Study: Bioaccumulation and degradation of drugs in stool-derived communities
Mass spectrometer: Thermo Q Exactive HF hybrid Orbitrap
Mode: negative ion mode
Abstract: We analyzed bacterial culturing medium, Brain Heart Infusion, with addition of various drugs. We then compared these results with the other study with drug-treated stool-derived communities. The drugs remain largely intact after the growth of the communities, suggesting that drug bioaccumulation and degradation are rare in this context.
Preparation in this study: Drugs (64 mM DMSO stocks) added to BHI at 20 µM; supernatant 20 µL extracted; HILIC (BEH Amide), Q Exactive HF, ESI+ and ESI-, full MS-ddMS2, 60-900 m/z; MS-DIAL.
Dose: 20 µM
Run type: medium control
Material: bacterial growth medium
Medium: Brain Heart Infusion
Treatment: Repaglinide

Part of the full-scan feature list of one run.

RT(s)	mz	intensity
160	198.970	2.1e5
160	354.105	2.0e5
160	398.204	2.0e5
160	419.215	1.8e5
160	472.204	1.7e5
160	416.215	1.7e5
160	72.992	1.6e5
160	331.152	1.5e5
160	303.156	1.3e5
160	502.252	1.3e5
160	330.077	1.2e6
160	410.131	1.1e6
160	196.072	1.1e6
160	626.298	1.1e6
160	278.125	1.1e6
160	279.099	1.0e6
160	278.981	1.0e6
160	131.034	8.5e5
160	329.183	7.9e5
160	130.050	7.3e5
160	179.731	6.1e5
160	178.384	5.5e5
160	333.016	5.3e5
160	338.136	5.3e5
160	410.179	5.0e5
160	131.045	3.9e5
160	89.779	3.9e5
160	440.081	3.8e5
160	245.184	3.6e5
160	272.078	3.6e5
160	221.066	3.4e5
160	529.263	3.3e5
160	89.781	3.3e5
160	283.153	3.1e5
160	476.237	2.9e5
160	166.017	2.7e5
160	222.007	2.7e5
160	251.077	2.5e5
160	456.247	2.5e5
160	72.522	1.5e5
160	765.344	1.5e5
161	470.152	1.4e6
161	525.231	1.3e6
161	560.240	1.1e6
161	544.263	8.9e5
161	232.931	8.9e5
161	458.189	8.6e5
161	522.231	8.2e5
161	446.142	7.6e5
161	498.231	6.9e5
161	371.267	5.0e5
161	284.136	4.9e5
161	385.173	4.3e5
161	261.088	3.8e5
161	261.979	3.4e5
161	486.257	3.4e5
161	481.215	3.4e5
161	573.268	3.1e5
161	443.215	3.0e5
161	466.204	2.9e5
161	496.215	2.7e5
161	223.028	2.6e5
161	313.078	2.6e5
161	191.024	2.5e5
161	190.970	2.4e5
161	233.930	2.3e5
161	226.119	2.2e5
161	463.205	1.7e5
161	508.215	1.6e5
161	418.146	1.5e5
161	435.189	1.2e6
161	422.142	1.1e6
161	484.215	8.6e5
161	468.220	4.4e5
161	234.062	3.7e5
161	317.045	3.4e5
161	447.210	3.3e5
161	272.089	3.1e5
161	744.341	3.0e5
161	457.158	2.9e5
161	260.089	2.8e5
161	507.231	2.6e5
161	357.142	1.8e5
161	319.984	1.8e5
161	306.113	1.8e5
161	61.032	1.7e5
161	347.110	1.6e5
161	392.117	1.6e5
161	202.997	3.8e5
161	457.231	2.4e5
161	269.137	2.3e5
161	344.056	2.3e5
161	61.033	1.5e5
162	315.168	1.2e6
162	526.216	1.2e6
162	191.056	8.1e5
162	262.057	2.9e5
162	495.258	2.4e5
162	378.134	2.4e5
162	359.157	2.4e5
